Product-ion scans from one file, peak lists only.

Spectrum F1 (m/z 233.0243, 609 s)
| m/z | relative abundance |
| ---: | ---: |
| 72.0445 | 1.00 |
| 159.9716 | 0.03 |
| 233.0244 | 0.60 |
